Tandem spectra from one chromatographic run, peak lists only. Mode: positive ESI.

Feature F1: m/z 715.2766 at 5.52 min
mz: 115.0794 | h: 46
mz: 136.9400 | h: 47
mz: 233.1783 | h: 34
mz: 288.9225 | h: 37
mz: 303.1914 | h: 43
mz: 320.1893 | h: 38
mz: 351.1463 | h: 49
mz: 369.1385 | h: 36
mz: 374.9776 | h: 44
mz: 413.9368 | h: 35
mz: 437.2073 | h: 100
mz: 438.1876 | h: 43
mz: 451.1112 | h: 48
mz: 532.2020 | h: 45
mz: 565.1247 | h: 34
mz: 582.1327 | h: 41
mz: 674.7618 | h: 41
mz: 697.4384 | h: 43

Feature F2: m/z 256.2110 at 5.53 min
mz: 123.0396 | h: 100
mz: 157.0329 | h: 69
mz: 172.0560 | h: 62
mz: 177.0625 | h: 74
mz: 190.9861 | h: 53
mz: 195.9157 | h: 55
mz: 198.1091 | h: 69
mz: 222.9328 | h: 62
mz: 226.1478 | h: 74

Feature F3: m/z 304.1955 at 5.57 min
mz: 108.0214 | h: 34
mz: 129.1469 | h: 31
mz: 170.1579 | h: 29
mz: 202.2340 | h: 23
mz: 212.2348 | h: 100
mz: 213.2455 | h: 31
mz: 218.0386 | h: 20
mz: 224.0393 | h: 13
mz: 245.1033 | h: 26

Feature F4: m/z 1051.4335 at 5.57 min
mz: 123.1255 | h: 14
mz: 226.9413 | h: 12
mz: 261.1234 | h: 13
mz: 319.7154 | h: 12
mz: 426.8924 | h: 10
mz: 437.1961 | h: 10
mz: 437.2109 | h: 14
mz: 480.2209 | h: 12
mz: 537.3953 | h: 100
mz: 538.3979 | h: 43
mz: 539.3903 | h: 15
mz: 644.8809 | h: 10
mz: 665.7233 | h: 11
mz: 685.1663 | h: 10
mz: 755.0792 | h: 15
mz: 778.0125 | h: 10
mz: 941.6246 | h: 10
mz: 986.4730 | h: 10

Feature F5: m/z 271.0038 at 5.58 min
mz: 111.0521 | h: 35
mz: 124.0193 | h: 74
mz: 124.0703 | h: 8
mz: 131.0538 | h: 20
mz: 139.0064 | h: 30
mz: 150.9230 | h: 42
mz: 152.0204 | h: 15
mz: 167.0340 | h: 100
mz: 168.0408 | h: 30
mz: 184.0716 | h: 22
mz: 215.1418 | h: 17
mz: 221.0465 | h: 33
mz: 256.1048 | h: 22
mz: 259.1171 | h: 24
mz: 269.0688 | h: 21

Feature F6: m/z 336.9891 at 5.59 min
mz: 175.0369 | h: 9
mz: 179.0036 | h: 10
mz: 183.1521 | h: 10
mz: 195.0061 | h: 9
mz: 197.8513 | h: 10
mz: 203.0341 | h: 63
mz: 203.9245 | h: 10
mz: 204.0360 | h: 15
mz: 217.0378 | h: 10
mz: 221.0058 | h: 9
mz: 254.1118 | h: 11
mz: 291.1220 | h: 9
mz: 303.1020 | h: 10
mz: 304.1136 | h: 11
mz: 305.0809 | h: 100
mz: 306.0827 | h: 34
mz: 306.1927 | h: 10
mz: 335.1268 | h: 40

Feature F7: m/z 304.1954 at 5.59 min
mz: 101.9451 | h: 30
mz: 149.8444 | h: 23
mz: 156.1014 | h: 24
mz: 158.8688 | h: 19
mz: 212.2357 | h: 100
mz: 213.2419 | h: 24
mz: 219.0214 | h: 24
mz: 252.8539 | h: 21

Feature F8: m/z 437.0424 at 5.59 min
mz: 201.0076 | h: 54
mz: 205.0487 | h: 85
mz: 210.1876 | h: 42
mz: 243.1754 | h: 65
mz: 255.9648 | h: 94
mz: 273.1028 | h: 63
mz: 275.0765 | h: 71
mz: 276.9016 | h: 77
mz: 279.2148 | h: 92
mz: 281.7380 | h: 10
mz: 303.1218 | h: 75
mz: 364.0928 | h: 62
mz: 377.2236 | h: 100
mz: 383.1961 | h: 44

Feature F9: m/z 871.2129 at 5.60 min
mz: 107.0844 | h: 11
mz: 107.9697 | h: 11
mz: 123.9441 | h: 12
mz: 327.0536 | h: 11
mz: 357.1082 | h: 100
mz: 358.1190 | h: 11
mz: 359.1084 | h: 9
mz: 398.8154 | h: 10
mz: 413.2626 | h: 9
mz: 433.8332 | h: 12
mz: 437.1891 | h: 11
mz: 537.3931 | h: 42
mz: 538.4000 | h: 26
mz: 539.4034 | h: 14
mz: 540.3918 | h: 15
mz: 599.3966 | h: 9
mz: 670.9718 | h: 11
mz: 674.8129 | h: 10

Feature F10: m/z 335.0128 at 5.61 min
mz: 135.0442 | h: 4
mz: 175.0369 | h: 6
mz: 200.0472 | h: 4
mz: 201.0557 | h: 5
mz: 203.0352 | h: 32
mz: 204.0372 | h: 6
mz: 277.0883 | h: 5
mz: 291.1005 | h: 4
mz: 302.0917 | h: 8
mz: 303.1006 | h: 8
mz: 304.1100 | h: 4
mz: 305.0807 | h: 100
mz: 306.0836 | h: 21
mz: 307.0834 | h: 5
mz: 317.1185 | h: 6
mz: 319.0960 | h: 5
mz: 320.1030 | h: 6

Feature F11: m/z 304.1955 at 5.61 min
mz: 109.1039 | h: 37
mz: 130.0646 | h: 42
mz: 147.0846 | h: 32
mz: 175.0079 | h: 29
mz: 211.7746 | h: 52
mz: 212.2413 | h: 100
mz: 212.9667 | h: 10
mz: 215.0864 | h: 5
mz: 217.1608 | h: 30

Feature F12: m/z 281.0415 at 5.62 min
mz: 105.0694 | h: 31
mz: 105.9546 | h: 36
mz: 106.0755 | h: 43
mz: 107.0819 | h: 44
mz: 133.0667 | h: 100
mz: 133.1101 | h: 47
mz: 134.0694 | h: 42
mz: 149.0195 | h: 46
mz: 181.9527 | h: 34
mz: 203.1379 | h: 25
mz: 213.9786 | h: 36
mz: 235.1214 | h: 29

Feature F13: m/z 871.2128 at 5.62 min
mz: 128.9593 | h: 14
mz: 192.9410 | h: 10
mz: 221.9055 | h: 11
mz: 260.1306 | h: 10
mz: 298.8849 | h: 10
mz: 357.1063 | h: 78
mz: 358.1134 | h: 53
mz: 359.1147 | h: 27
mz: 369.2758 | h: 13
mz: 436.8187 | h: 10
mz: 437.2015 | h: 14
mz: 448.0967 | h: 11
mz: 488.0685 | h: 10
mz: 537.3890 | h: 100
mz: 538.3968 | h: 24
mz: 653.2067 | h: 11
mz: 738.3883 | h: 11
mz: 829.0869 | h: 11

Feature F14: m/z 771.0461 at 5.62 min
mz: 177.0517 | h: 20
mz: 226.9593 | h: 22
mz: 288.9086 | h: 21
mz: 323.1767 | h: 22
mz: 357.1132 | h: 27
mz: 358.1193 | h: 50
mz: 363.0149 | h: 26
mz: 369.8688 | h: 25
mz: 370.0104 | h: 22
mz: 437.1016 | h: 21
mz: 437.1931 | h: 100
mz: 438.2026 | h: 44
mz: 455.2493 | h: 34
mz: 476.0866 | h: 22
mz: 482.1026 | h: 23
mz: 484.1675 | h: 20
mz: 538.4026 | h: 50
mz: 539.3913 | h: 21

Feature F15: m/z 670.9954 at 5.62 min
mz: 145.0113 | h: 32
mz: 337.1051 | h: 100
mz: 338.1041 | h: 32
mz: 348.6887 | h: 29
mz: 356.9617 | h: 38
mz: 357.1096 | h: 98
mz: 357.1385 | h: 43
mz: 397.0842 | h: 39
mz: 428.9799 | h: 34
mz: 437.1973 | h: 42
mz: 452.8955 | h: 53
mz: 473.0732 | h: 52
mz: 493.2486 | h: 35
mz: 505.1569 | h: 60
mz: 538.3809 | h: 37
mz: 565.1293 | h: 37
mz: 577.1152 | h: 34
mz: 602.0891 | h: 32

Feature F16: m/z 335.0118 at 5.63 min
mz: 130.1077 | h: 8
mz: 175.0369 | h: 8
mz: 190.1287 | h: 7
mz: 201.0515 | h: 7
mz: 203.0330 | h: 37
mz: 204.0396 | h: 18
mz: 215.0757 | h: 12
mz: 245.9114 | h: 7
mz: 249.9380 | h: 8
mz: 267.0681 | h: 8
mz: 273.1028 | h: 7
mz: 277.0883 | h: 11
mz: 293.0880 | h: 8
mz: 302.0845 | h: 6
mz: 303.0946 | h: 13
mz: 305.0797 | h: 100
mz: 306.0841 | h: 27
mz: 306.1160 | h: 8

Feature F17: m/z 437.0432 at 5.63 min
mz: 111.0416 | h: 57
mz: 133.0780 | h: 100
mz: 134.0740 | h: 70
mz: 135.0760 | h: 28
mz: 163.0806 | h: 92
mz: 204.0239 | h: 57
mz: 213.1091 | h: 51
mz: 223.1288 | h: 69
mz: 273.1028 | h: 56
mz: 275.0732 | h: 61
mz: 303.1287 | h: 54
mz: 306.0081 | h: 82
mz: 323.1660 | h: 44
mz: 332.0565 | h: 74
mz: 342.0018 | h: 54
mz: 353.1740 | h: 56
mz: 387.6661 | h: 67
mz: 391.2245 | h: 28

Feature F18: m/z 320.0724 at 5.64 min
mz: 144.9634 | h: 73
mz: 173.8698 | h: 85
mz: 174.9974 | h: 58
mz: 180.9848 | h: 73
mz: 198.7818 | h: 45
mz: 199.0260 | h: 53
mz: 209.0810 | h: 100
mz: 214.9172 | h: 51
mz: 229.1534 | h: 78
mz: 233.0747 | h: 65
mz: 261.0656 | h: 78
mz: 261.1074 | h: 60
mz: 263.1180 | h: 76
mz: 279.0812 | h: 53
mz: 280.0968 | h: 56
mz: 287.0477 | h: 75
mz: 305.1418 | h: 78
mz: 317.1377 | h: 65

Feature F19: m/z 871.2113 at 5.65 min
mz: 145.9812 | h: 59
mz: 317.1548 | h: 46
mz: 323.1565 | h: 62
mz: 335.1488 | h: 65
mz: 339.1883 | h: 47
mz: 357.1100 | h: 54
mz: 423.0687 | h: 52
mz: 451.7358 | h: 55
mz: 471.0712 | h: 42
mz: 495.8822 | h: 42
mz: 537.3895 | h: 100
mz: 552.0622 | h: 43
mz: 576.1547 | h: 52
mz: 595.3133 | h: 46
mz: 596.3409 | h: 51
mz: 603.3205 | h: 45
mz: 652.9220 | h: 43
mz: 843.8630 | h: 43

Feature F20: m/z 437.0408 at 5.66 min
mz: 124.1459 | h: 53
mz: 165.1792 | h: 42
mz: 221.0528 | h: 55
mz: 241.8831 | h: 42
mz: 248.0966 | h: 80
mz: 249.1083 | h: 48
mz: 260.9886 | h: 50
mz: 297.1021 | h: 51
mz: 305.1053 | h: 51
mz: 307.0966 | h: 96
mz: 335.1549 | h: 42
mz: 343.0729 | h: 47
mz: 347.1374 | h: 61
mz: 361.0911 | h: 42
mz: 379.2057 | h: 57
mz: 389.1445 | h: 54
mz: 401.1283 | h: 46
mz: 417.1401 | h: 100

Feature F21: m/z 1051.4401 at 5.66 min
mz: 248.0257 | h: 8
mz: 269.9350 | h: 8
mz: 298.1528 | h: 7
mz: 323.1569 | h: 8
mz: 324.1617 | h: 7
mz: 487.3658 | h: 7
mz: 488.8389 | h: 9
mz: 493.1078 | h: 7
mz: 537.3942 | h: 100
mz: 537.8275 | h: 9
mz: 538.3935 | h: 32
mz: 539.3954 | h: 34
mz: 631.3228 | h: 7
mz: 650.2656 | h: 7
mz: 741.3125 | h: 7
mz: 761.2673 | h: 7
mz: 886.2297 | h: 8
mz: 1048.3247 | h: 9

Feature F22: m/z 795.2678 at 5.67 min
mz: 156.0891 | h: 89
mz: 293.1667 | h: 93
mz: 297.1399 | h: 85
mz: 323.1556 | h: 67
mz: 378.2026 | h: 69
mz: 410.8166 | h: 83
mz: 451.0978 | h: 80
mz: 466.8264 | h: 100
mz: 508.1635 | h: 61
mz: 539.4118 | h: 85
mz: 541.0448 | h: 74
mz: 637.4133 | h: 65
mz: 666.0683 | h: 65
mz: 691.2291 | h: 65
mz: 702.4933 | h: 67
mz: 707.2542 | h: 63
mz: 719.9823 | h: 80
mz: 785.7715 | h: 70

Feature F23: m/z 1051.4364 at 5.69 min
mz: 134.9953 | h: 12
mz: 217.0351 | h: 9
mz: 326.9054 | h: 11
mz: 343.4135 | h: 10
mz: 367.8130 | h: 11
mz: 369.2076 | h: 10
mz: 401.1006 | h: 9
mz: 518.8843 | h: 10
mz: 535.9001 | h: 11
mz: 537.3932 | h: 100
mz: 537.5858 | h: 9
mz: 538.3964 | h: 32
mz: 539.3906 | h: 13
mz: 540.3754 | h: 9
mz: 715.3015 | h: 14
mz: 800.2036 | h: 10
mz: 865.3448 | h: 10
mz: 912.3052 | h: 10

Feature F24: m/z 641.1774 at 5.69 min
mz: 113.0960 | h: 51
mz: 185.0373 | h: 62
mz: 261.1496 | h: 100
mz: 278.2084 | h: 53
mz: 282.8118 | h: 41
mz: 282.9122 | h: 55
mz: 343.1347 | h: 46
mz: 357.1165 | h: 42
mz: 377.0116 | h: 75
mz: 379.0431 | h: 56
mz: 428.8158 | h: 75
mz: 433.1749 | h: 48
mz: 479.3717 | h: 46
mz: 491.7168 | h: 53
mz: 564.9032 | h: 61
mz: 571.7974 | h: 58
mz: 577.1401 | h: 45
mz: 587.7697 | h: 80

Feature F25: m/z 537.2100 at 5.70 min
mz: 158.9241 | h: 50
mz: 191.0906 | h: 65
mz: 204.1379 | h: 77
mz: 206.0990 | h: 49
mz: 217.1112 | h: 49
mz: 222.8963 | h: 49
mz: 316.1812 | h: 53
mz: 339.0859 | h: 76
mz: 339.2362 | h: 58
mz: 340.8033 | h: 46
mz: 369.2021 | h: 100
mz: 371.1679 | h: 54
mz: 387.1337 | h: 46
mz: 388.9254 | h: 76
mz: 390.9494 | h: 46
mz: 407.3386 | h: 59
mz: 415.2051 | h: 57
mz: 426.8806 | h: 53

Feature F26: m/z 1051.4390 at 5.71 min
mz: 107.9740 | h: 9
mz: 288.9225 | h: 9
mz: 324.2263 | h: 7
mz: 357.1115 | h: 8
mz: 430.8663 | h: 10
mz: 431.9411 | h: 7
mz: 466.2546 | h: 7
mz: 489.1249 | h: 7
mz: 502.5976 | h: 8
mz: 537.3951 | h: 100
mz: 538.4009 | h: 33
mz: 538.7695 | h: 7
mz: 539.3882 | h: 15
mz: 540.3773 | h: 7
mz: 540.4070 | h: 7
mz: 645.0638 | h: 7
mz: 724.9681 | h: 8
mz: 735.0183 | h: 7

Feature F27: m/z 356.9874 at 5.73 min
mz: 116.9098 | h: 16
mz: 153.9949 | h: 27
mz: 161.0637 | h: 17
mz: 176.1657 | h: 22
mz: 219.8852 | h: 12
mz: 295.0812 | h: 10
mz: 299.1981 | h: 12
mz: 327.0612 | h: 100
mz: 328.0501 | h: 24
mz: 328.0769 | h: 41
mz: 329.0819 | h: 22
mz: 332.7676 | h: 12
mz: 353.9935 | h: 25
mz: 355.2753 | h: 19

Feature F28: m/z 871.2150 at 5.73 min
mz: 194.1066 | h: 3
mz: 266.9770 | h: 3
mz: 327.0522 | h: 5
mz: 347.0517 | h: 3
mz: 356.0298 | h: 3
mz: 357.1095 | h: 100
mz: 358.1125 | h: 24
mz: 359.1225 | h: 4
mz: 454.0441 | h: 3
mz: 537.3914 | h: 40
mz: 538.4003 | h: 11
mz: 539.4012 | h: 4
mz: 540.4023 | h: 4

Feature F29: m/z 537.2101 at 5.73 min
mz: 183.9559 | h: 70
mz: 256.8922 | h: 57
mz: 272.9777 | h: 64
mz: 300.6837 | h: 98
mz: 311.1298 | h: 32
mz: 322.0435 | h: 55
mz: 357.1129 | h: 100
mz: 366.1310 | h: 75
mz: 369.1992 | h: 50
mz: 374.6534 | h: 61
mz: 377.7765 | h: 34
mz: 389.0348 | h: 77
mz: 395.4875 | h: 93
mz: 398.0962 | h: 59
mz: 398.7755 | h: 46
mz: 410.2798 | h: 55
mz: 495.3327 | h: 55
mz: 527.2176 | h: 39

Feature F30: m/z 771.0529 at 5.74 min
mz: 103.0170 | h: 22
mz: 217.0171 | h: 23
mz: 341.9980 | h: 25
mz: 342.0974 | h: 22
mz: 357.1111 | h: 90
mz: 358.1125 | h: 35
mz: 361.0202 | h: 21
mz: 393.0216 | h: 25
mz: 401.0441 | h: 22
mz: 405.0026 | h: 28
mz: 420.0528 | h: 28
mz: 435.0516 | h: 36
mz: 435.2062 | h: 27
mz: 436.0676 | h: 23
mz: 437.1922 | h: 100
mz: 438.1936 | h: 31
mz: 454.0885 | h: 30
mz: 456.0820 | h: 30

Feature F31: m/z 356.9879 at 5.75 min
mz: 170.0566 | h: 7
mz: 183.0334 | h: 15
mz: 185.0368 | h: 18
mz: 191.1784 | h: 13
mz: 199.0343 | h: 13
mz: 246.1045 | h: 3
mz: 250.9079 | h: 10
mz: 276.0377 | h: 15
mz: 280.1799 | h: 5
mz: 284.0744 | h: 10
mz: 310.0528 | h: 13
mz: 327.0635 | h: 100
mz: 328.0688 | h: 31
mz: 328.1077 | h: 10
mz: 329.0710 | h: 7
mz: 342.0792 | h: 9
mz: 344.0843 | h: 13
mz: 345.0560 | h: 10

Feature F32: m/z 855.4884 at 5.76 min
mz: 324.0563 | h: 16
mz: 333.0564 | h: 12
mz: 335.1262 | h: 9
mz: 339.0011 | h: 8
mz: 339.0750 | h: 24
mz: 348.0812 | h: 73
mz: 349.0855 | h: 10
mz: 354.0946 | h: 8
mz: 363.1057 | h: 54
mz: 364.1077 | h: 10
mz: 372.1210 | h: 10
mz: 506.1298 | h: 10
mz: 521.1590 | h: 100
mz: 521.6619 | h: 76
mz: 522.1615 | h: 28
mz: 522.6381 | h: 8
mz: 522.6682 | h: 19
mz: 523.1548 | h: 12

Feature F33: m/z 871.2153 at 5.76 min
mz: 210.8198 | h: 4
mz: 262.9597 | h: 4
mz: 270.8542 | h: 4
mz: 327.0584 | h: 6
mz: 352.0750 | h: 4
mz: 356.8450 | h: 3
mz: 357.1082 | h: 100
mz: 357.2409 | h: 4
mz: 358.1110 | h: 27
mz: 359.1114 | h: 6
mz: 361.0682 | h: 4
mz: 375.1092 | h: 4
mz: 437.1932 | h: 4
mz: 535.2173 | h: 5
mz: 537.3906 | h: 43
mz: 537.4620 | h: 4
mz: 538.4014 | h: 13
mz: 539.3903 | h: 4

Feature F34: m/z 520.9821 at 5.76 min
mz: 144.0184 | h: 8
mz: 281.0394 | h: 9
mz: 282.0552 | h: 9
mz: 290.0532 | h: 9
mz: 323.9427 | h: 10
mz: 324.0552 | h: 100
mz: 325.0551 | h: 35
mz: 332.0599 | h: 9
mz: 333.0580 | h: 15
mz: 338.7300 | h: 10
mz: 339.0805 | h: 34
mz: 339.2393 | h: 16
mz: 339.6684 | h: 9
mz: 348.0821 | h: 49
mz: 349.0849 | h: 21
mz: 359.0591 | h: 10
mz: 363.0996 | h: 13
mz: 364.1115 | h: 13

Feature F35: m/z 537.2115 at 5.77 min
mz: 144.8148 | h: 100
mz: 205.1426 | h: 83
mz: 231.0523 | h: 77
mz: 243.0325 | h: 79
mz: 279.1647 | h: 58
mz: 297.1376 | h: 79
mz: 312.1345 | h: 42
mz: 327.0594 | h: 48
mz: 333.0980 | h: 67
mz: 355.0876 | h: 83
mz: 357.1127 | h: 77
mz: 361.0040 | h: 54
mz: 369.2068 | h: 81
mz: 370.2056 | h: 56
mz: 398.1079 | h: 63
mz: 407.0087 | h: 56
mz: 439.0134 | h: 65
mz: 462.0603 | h: 79

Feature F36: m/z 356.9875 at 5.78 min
mz: 130.9581 | h: 13
mz: 131.0196 | h: 6
mz: 134.9511 | h: 11
mz: 181.9472 | h: 19
mz: 222.9087 | h: 15
mz: 258.2240 | h: 10
mz: 264.2167 | h: 16
mz: 269.9215 | h: 18
mz: 325.0828 | h: 11
mz: 327.0636 | h: 100
mz: 327.6500 | h: 17
mz: 328.0599 | h: 44
mz: 328.1077 | h: 4
mz: 330.0284 | h: 10
mz: 331.2009 | h: 17
mz: 339.0488 | h: 18
mz: 342.0752 | h: 12

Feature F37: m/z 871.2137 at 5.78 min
mz: 197.1575 | h: 4
mz: 327.0712 | h: 4
mz: 343.0956 | h: 5
mz: 356.9390 | h: 5
mz: 357.1091 | h: 100
mz: 358.1127 | h: 34
mz: 359.1221 | h: 4
mz: 361.3179 | h: 3
mz: 375.1239 | h: 4
mz: 537.3939 | h: 49
mz: 538.3979 | h: 14
mz: 539.3845 | h: 5
mz: 540.3942 | h: 4

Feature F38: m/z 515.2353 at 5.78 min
mz: 102.8978 | h: 35
mz: 104.9327 | h: 30
mz: 111.1192 | h: 29
mz: 115.0258 | h: 30
mz: 132.0559 | h: 29
mz: 133.0251 | h: 41
mz: 143.0139 | h: 100
mz: 144.0184 | h: 60
mz: 154.0862 | h: 30
mz: 161.1395 | h: 34
mz: 233.0016 | h: 37
mz: 294.9443 | h: 42
mz: 295.2247 | h: 30
mz: 305.1694 | h: 35
mz: 357.1120 | h: 30
mz: 397.1237 | h: 27
mz: 436.0701 | h: 30
mz: 437.1763 | h: 35

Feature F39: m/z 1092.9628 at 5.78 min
mz: 184.1094 | h: 26
mz: 204.9972 | h: 30
mz: 222.1842 | h: 25
mz: 239.1819 | h: 25
mz: 288.9186 | h: 29
mz: 311.9306 | h: 25
mz: 335.0223 | h: 27
mz: 339.0085 | h: 27
mz: 343.1214 | h: 27
mz: 357.1093 | h: 100
mz: 358.1104 | h: 42
mz: 359.1109 | h: 29
mz: 424.0843 | h: 31
mz: 678.1720 | h: 33
mz: 692.2434 | h: 26
mz: 693.2597 | h: 25
mz: 929.4799 | h: 27
mz: 1042.4479 | h: 30

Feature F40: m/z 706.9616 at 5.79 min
mz: 226.9352 | h: 96
mz: 250.7440 | h: 71
mz: 308.0480 | h: 84
mz: 335.1286 | h: 53
mz: 357.0970 | h: 78
mz: 362.1128 | h: 57
mz: 373.0910 | h: 78
mz: 375.3085 | h: 55
mz: 376.8562 | h: 100
mz: 387.2427 | h: 88
mz: 393.9018 | h: 57
mz: 438.2006 | h: 57
mz: 440.8376 | h: 67
mz: 454.8288 | h: 57
mz: 463.1434 | h: 75
mz: 537.3809 | h: 88
mz: 546.8089 | h: 84
mz: 616.0579 | h: 63

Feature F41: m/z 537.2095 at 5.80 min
mz: 166.9333 | h: 62
mz: 203.0273 | h: 51
mz: 209.1097 | h: 48
mz: 217.0875 | h: 43
mz: 225.1668 | h: 47
mz: 233.0807 | h: 60
mz: 252.1010 | h: 48
mz: 299.1016 | h: 61
mz: 304.1030 | h: 52
mz: 326.8580 | h: 49
mz: 357.1031 | h: 100
mz: 359.1158 | h: 53
mz: 369.2298 | h: 48
mz: 383.3050 | h: 54
mz: 432.9835 | h: 54
mz: 484.7851 | h: 41
mz: 510.1478 | h: 43
mz: 526.6190 | h: 53

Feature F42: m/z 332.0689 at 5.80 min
mz: 105.0322 | h: 4
mz: 175.0385 | h: 3
mz: 201.0491 | h: 6
mz: 203.0336 | h: 54
mz: 263.0727 | h: 3
mz: 277.0816 | h: 3
mz: 279.0658 | h: 3
mz: 302.0902 | h: 7
mz: 303.0970 | h: 5
mz: 305.0816 | h: 100
mz: 317.1137 | h: 3
mz: 320.1068 | h: 5

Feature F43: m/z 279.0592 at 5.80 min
mz: 116.9464 | h: 40
mz: 135.1176 | h: 65
mz: 139.0040 | h: 44
mz: 140.9207 | h: 42
mz: 143.0860 | h: 53
mz: 149.0253 | h: 100
mz: 153.9553 | h: 42
mz: 169.9788 | h: 46
mz: 195.0088 | h: 37
mz: 201.0442 | h: 32
mz: 247.1235 | h: 55
mz: 248.1382 | h: 64

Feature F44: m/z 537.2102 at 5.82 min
mz: 201.1825 | h: 88
mz: 211.2709 | h: 61
mz: 216.9937 | h: 61
mz: 220.1066 | h: 67
mz: 231.0977 | h: 100
mz: 234.9958 | h: 61
mz: 266.7527 | h: 74
mz: 290.0531 | h: 63
mz: 343.1326 | h: 82
mz: 357.1046 | h: 89
mz: 369.1457 | h: 61
mz: 369.2031 | h: 93
mz: 381.1378 | h: 56
mz: 407.9168 | h: 86
mz: 419.3387 | h: 58
mz: 434.0900 | h: 54
mz: 466.2626 | h: 65
mz: 512.1772 | h: 77

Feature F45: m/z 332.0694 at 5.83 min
mz: 120.0771 | h: 7
mz: 120.0946 | h: 10
mz: 123.1167 | h: 7
mz: 131.0333 | h: 8
mz: 145.0665 | h: 6
mz: 158.0695 | h: 7
mz: 201.9652 | h: 8
mz: 203.0332 | h: 29
mz: 206.0816 | h: 8
mz: 233.0863 | h: 7
mz: 249.0891 | h: 8
mz: 250.0997 | h: 8
mz: 267.0684 | h: 8
mz: 289.1590 | h: 7
mz: 302.1170 | h: 9
mz: 305.0817 | h: 100
mz: 317.1171 | h: 12
mz: 320.0999 | h: 12

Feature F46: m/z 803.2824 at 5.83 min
mz: 289.1517 | h: 14
mz: 290.1616 | h: 6
mz: 291.1898 | h: 6
mz: 301.9965 | h: 6
mz: 343.1326 | h: 6
mz: 384.9746 | h: 6
mz: 420.1140 | h: 6
mz: 465.1803 | h: 5
mz: 480.7140 | h: 6
mz: 537.3920 | h: 100
mz: 537.4991 | h: 7
mz: 538.3950 | h: 41
mz: 539.4024 | h: 27
mz: 540.3997 | h: 9
mz: 568.8068 | h: 6
mz: 597.7261 | h: 6
mz: 601.2640 | h: 7
mz: 735.4545 | h: 6

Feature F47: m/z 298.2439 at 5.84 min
mz: 99.0442 | h: 55
mz: 157.1799 | h: 77
mz: 158.1890 | h: 89
mz: 186.2193 | h: 74
mz: 192.8774 | h: 66
mz: 194.7671 | h: 100
mz: 198.9810 | h: 32
mz: 205.1141 | h: 74
mz: 252.0247 | h: 13
mz: 276.1734 | h: 26
mz: 281.0835 | h: 77
mz: 282.0854 | h: 72
mz: 296.2379 | h: 81

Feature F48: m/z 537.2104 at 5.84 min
mz: 259.1745 | h: 65
mz: 265.1554 | h: 54
mz: 266.9734 | h: 63
mz: 268.1714 | h: 100
mz: 287.0708 | h: 87
mz: 307.9918 | h: 65
mz: 311.1118 | h: 59
mz: 321.9216 | h: 81
mz: 324.0928 | h: 76
mz: 359.1644 | h: 63
mz: 393.0881 | h: 70
mz: 439.8098 | h: 78
mz: 445.2274 | h: 69
mz: 449.0150 | h: 70
mz: 501.3210 | h: 91
mz: 533.8364 | h: 76
mz: 534.3929 | h: 65
mz: 535.3826 | h: 59

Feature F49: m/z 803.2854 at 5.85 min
mz: 215.0861 | h: 11
mz: 243.1439 | h: 13
mz: 289.1635 | h: 12
mz: 327.0483 | h: 13
mz: 343.1100 | h: 11
mz: 357.1200 | h: 13
mz: 357.1718 | h: 12
mz: 359.1153 | h: 11
mz: 465.1882 | h: 11
mz: 478.5688 | h: 12
mz: 537.3903 | h: 100
mz: 538.3965 | h: 40
mz: 539.3848 | h: 17
mz: 539.6970 | h: 10
mz: 581.1376 | h: 12
mz: 593.2135 | h: 10
mz: 665.0447 | h: 10
mz: 680.2772 | h: 11

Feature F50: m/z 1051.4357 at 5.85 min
mz: 128.0679 | h: 3
mz: 301.7126 | h: 3
mz: 337.0906 | h: 3
mz: 442.7238 | h: 3
mz: 456.1324 | h: 3
mz: 462.1668 | h: 4
mz: 484.1839 | h: 4
mz: 537.2032 | h: 3
mz: 537.3915 | h: 100
mz: 538.2047 | h: 4
mz: 538.3950 | h: 51
mz: 539.3890 | h: 16
mz: 540.3917 | h: 8
mz: 720.7122 | h: 3

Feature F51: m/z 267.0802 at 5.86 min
mz: 98.9866 | h: 100
mz: 105.0692 | h: 33
mz: 106.0692 | h: 33
mz: 138.9640 | h: 35
mz: 168.0767 | h: 43
mz: 192.9103 | h: 38
mz: 201.1258 | h: 23
mz: 250.1485 | h: 29

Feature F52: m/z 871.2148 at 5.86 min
mz: 227.1029 | h: 13
mz: 327.0195 | h: 15
mz: 328.9046 | h: 14
mz: 343.9622 | h: 20
mz: 356.9800 | h: 17
mz: 357.0402 | h: 18
mz: 357.1073 | h: 99
mz: 358.1102 | h: 34
mz: 359.1166 | h: 26
mz: 360.1457 | h: 19
mz: 384.3339 | h: 18
mz: 468.8140 | h: 17
mz: 494.3358 | h: 14
mz: 537.3887 | h: 100
mz: 538.3930 | h: 70
mz: 539.3975 | h: 32
mz: 576.7510 | h: 17
mz: 867.5742 | h: 15

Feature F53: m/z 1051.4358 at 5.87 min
mz: 128.0679 | h: 6
mz: 134.9995 | h: 4
mz: 135.1754 | h: 5
mz: 276.8648 | h: 5
mz: 369.2084 | h: 4
mz: 370.2117 | h: 5
mz: 371.1672 | h: 5
mz: 382.2495 | h: 4
mz: 465.6908 | h: 5
mz: 486.0344 | h: 6
mz: 505.0849 | h: 6
mz: 521.5748 | h: 5
mz: 531.8749 | h: 4
mz: 537.3916 | h: 100
mz: 537.4664 | h: 7
mz: 538.3950 | h: 62
mz: 539.3992 | h: 10
mz: 540.3813 | h: 6

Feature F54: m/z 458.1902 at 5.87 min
mz: 116.0742 | h: 42
mz: 156.0813 | h: 19
mz: 158.1155 | h: 34
mz: 159.1245 | h: 20
mz: 174.0797 | h: 53
mz: 221.8816 | h: 22
mz: 230.1396 | h: 100
mz: 230.9100 | h: 19
mz: 231.1369 | h: 25
mz: 286.2002 | h: 73
mz: 287.1114 | h: 28
mz: 287.2015 | h: 26
mz: 327.1925 | h: 21
mz: 334.1811 | h: 20
mz: 342.2648 | h: 56
mz: 342.6679 | h: 22
mz: 343.2667 | h: 20
mz: 422.2498 | h: 19

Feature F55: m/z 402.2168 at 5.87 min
mz: 96.1304 | h: 4
mz: 115.9476 | h: 17
mz: 184.9284 | h: 16
mz: 226.8302 | h: 16
mz: 255.9741 | h: 18
mz: 257.2015 | h: 18
mz: 265.1134 | h: 14
mz: 280.9098 | h: 20
mz: 283.2639 | h: 100
mz: 284.2688 | h: 21
mz: 284.8228 | h: 5
mz: 297.2902 | h: 21
mz: 306.9265 | h: 9
mz: 323.2336 | h: 20
mz: 338.3124 | h: 17
mz: 359.2362 | h: 16
mz: 367.3656 | h: 23

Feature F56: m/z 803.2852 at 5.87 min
mz: 186.9612 | h: 12
mz: 310.0772 | h: 15
mz: 402.8993 | h: 12
mz: 435.1809 | h: 11
mz: 462.7968 | h: 10
mz: 469.1590 | h: 11
mz: 478.9043 | h: 12
mz: 537.3926 | h: 100
mz: 538.3888 | h: 40
mz: 539.4005 | h: 19
mz: 558.8442 | h: 12
mz: 565.1477 | h: 14
mz: 591.1167 | h: 10
mz: 599.4445 | h: 10
mz: 645.0422 | h: 11
mz: 658.1086 | h: 11
mz: 683.7235 | h: 10
mz: 801.4899 | h: 21

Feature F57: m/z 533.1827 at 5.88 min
mz: 143.0169 | h: 80
mz: 144.0183 | h: 54
mz: 153.0035 | h: 67
mz: 268.3146 | h: 54
mz: 330.9183 | h: 54
mz: 365.1374 | h: 71
mz: 365.4531 | h: 100
mz: 369.1913 | h: 64
mz: 371.1404 | h: 59
mz: 379.9300 | h: 59
mz: 399.1448 | h: 84
mz: 401.1594 | h: 84
mz: 404.4628 | h: 72
mz: 434.7492 | h: 74
mz: 453.0010 | h: 67
mz: 457.3321 | h: 75
mz: 464.3089 | h: 72
mz: 482.3775 | h: 74

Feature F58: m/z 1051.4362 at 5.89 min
mz: 194.1204 | h: 4
mz: 261.1426 | h: 3
mz: 381.9658 | h: 3
mz: 537.2315 | h: 4
mz: 537.3909 | h: 100
mz: 538.3996 | h: 45
mz: 539.3940 | h: 18
mz: 540.3871 | h: 5

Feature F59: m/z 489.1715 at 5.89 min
mz: 149.0681 | h: 73
mz: 189.0407 | h: 66
mz: 213.8854 | h: 73
mz: 225.2385 | h: 53
mz: 247.8248 | h: 74
mz: 269.0133 | h: 53
mz: 302.9276 | h: 53
mz: 307.3080 | h: 100
mz: 319.1249 | h: 63
mz: 365.1399 | h: 58
mz: 367.1485 | h: 63
mz: 383.1648 | h: 61
mz: 395.0759 | h: 55
mz: 400.9444 | h: 55
mz: 401.1646 | h: 79
mz: 408.2263 | h: 56
mz: 419.1710 | h: 76
mz: 432.0481 | h: 68

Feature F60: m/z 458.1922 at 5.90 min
mz: 158.1157 | h: 40
mz: 166.9590 | h: 35
mz: 175.0842 | h: 24
mz: 175.1448 | h: 24
mz: 214.1795 | h: 29
mz: 230.1372 | h: 100
mz: 243.9953 | h: 22
mz: 286.2003 | h: 79
mz: 287.2084 | h: 27
mz: 342.2651 | h: 51
mz: 343.2657 | h: 27
mz: 346.2123 | h: 26
mz: 352.1311 | h: 38
mz: 358.9461 | h: 27
mz: 371.1636 | h: 39
mz: 373.1640 | h: 31
mz: 381.0639 | h: 30
mz: 456.2647 | h: 40

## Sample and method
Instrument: maXis
Method: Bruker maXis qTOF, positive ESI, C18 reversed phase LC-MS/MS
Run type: standard
Material: natural product library compound MLS001141399
Data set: NIH Natural Products Library
